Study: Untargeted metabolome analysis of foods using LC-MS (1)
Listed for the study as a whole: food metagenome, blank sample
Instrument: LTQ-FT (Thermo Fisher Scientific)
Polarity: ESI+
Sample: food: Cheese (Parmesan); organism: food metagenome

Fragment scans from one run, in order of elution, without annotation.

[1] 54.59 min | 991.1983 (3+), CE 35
m/z|I
676.4885|30
788.5214|16
794.5562|100
853.7970|11
868.0592|85
920.5679|53
927.4930|8
941.6177|98
973.5200|23
1026.4435|56
1090.6660|15
1318.7274|9
1431.5186|15
1587.8790|11
1932.6637|26
1952.8489|9
1959.9169|15
1972.4718|13

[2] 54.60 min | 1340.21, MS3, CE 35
m/z|I
752.4333|43
900.2594|45
1036.6456|53
1063.7166|66
1067.3027|40
1077.3818|86
1111.3433|47
1130.2386|78
1135.9456|49
1203.9670|90
1223.8424|83
1226.3988|73
1252.2446|98
1260.9009|100
1276.3612|72
1309.6489|40
1318.3477|59
1322.6270|84

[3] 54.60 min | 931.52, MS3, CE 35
m/z|I
439.6042|29
546.9615|44
686.2549|71
735.9712|25
755.1490|31
839.5508|44
843.6487|30
845.1264|50
856.1217|73
864.7217|33
865.4960|52
877.2497|59
882.5718|88
887.9565|97
889.1962|75
893.7823|100
916.5692|33
918.3691|74

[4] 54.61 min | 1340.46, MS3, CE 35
m/z|I
946.5532|33
1043.7609|37
1130.3284|34
1149.6296|45
1157.1470|45
1177.7548|69
1185.5660|100
1194.9861|42
1213.6704|40
1220.4960|56
1230.8518|61
1242.2303|92
1254.1681|37
1261.3354|49
1275.5101|33
1312.8447|45
1317.5315|48
1318.4038|33

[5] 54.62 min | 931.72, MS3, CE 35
m/z|I
654.6413|40
668.2731|23
672.4762|22
778.2221|28
785.4301|34
797.7233|24
801.0051|26
834.5697|29
856.1978|59
864.7850|24
869.3379|25
877.2851|32
882.8727|54
889.1320|20
893.9562|100
902.0211|33
906.8824|36
908.7294|24

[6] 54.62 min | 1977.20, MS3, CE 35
m/z|I
1807.6885|43
1853.8076|11
1887.7202|28
1901.2698|16
1911.1731|14
1915.9719|15
1919.1892|35
1922.9070|12
1928.6379|39
1933.4326|12
1934.1365|17
1946.4324|12
1949.8391|11
1956.4360|100
1960.5681|16
1965.6235|23
1969.6575|26
1974.4087|21

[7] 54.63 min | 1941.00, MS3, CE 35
m/z|I
1822.5493|10
1827.3765|6
1861.6997|40
1865.2507|19
1868.9287|5
1870.1206|9
1880.4094|6
1881.6143|15
1890.7676|19
1893.5671|6
1900.0190|10
1911.5166|5
1920.4788|12
1923.0540|65
1924.5962|9
1929.1379|5
1933.2874|100
1938.8455|13

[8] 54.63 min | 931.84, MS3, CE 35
m/z|I
432.8181|16
574.6140|16
711.5108|20
719.7183|17
730.4203|18
801.5735|25
807.1642|19
827.3384|28
839.4927|16
844.3303|16
856.7725|42
871.2883|19
882.5693|27
887.7608|27
888.5939|44
893.9791|100
909.0504|17
916.9847|32

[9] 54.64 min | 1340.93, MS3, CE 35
m/z|I
921.6293|34
1020.7345|33
1032.7301|28
1103.2562|38
1121.2902|30
1130.1368|30
1153.9574|36
1162.4648|33
1178.3264|57
1212.3896|62
1218.2180|30
1230.9990|33
1242.1122|37
1274.7205|32
1283.7354|81
1318.0281|100
1318.8269|73
1323.4872|35

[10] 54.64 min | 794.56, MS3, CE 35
m/z|I
355.1384|13
383.1721|5
497.4324|12
507.4393|8
626.3986|6
636.5123|16
644.3036|6
645.4185|15
648.7225|3
653.9460|100
689.4995|5
702.1790|6
707.3511|4
735.2726|62
740.4692|39
741.5443|5
776.9682|4

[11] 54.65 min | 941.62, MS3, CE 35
m/z|I
355.3365|3
423.4136|5
794.4271|96
801.2476|10
853.6871|11
867.9615|100
920.6429|3

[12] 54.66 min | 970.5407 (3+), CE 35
m/z|I
859.5932|16
879.8654|12
893.9333|17
931.5759|87
941.1081|54
1029.5862|35
1054.1599|13
1084.7717|26
1151.8688|16
1192.6621|18
1235.1938|46
1340.2671|100
1449.6294|13
1903.1071|17
1993.4777|16
1994.7518|28
1995.8705|23
1996.5334|30
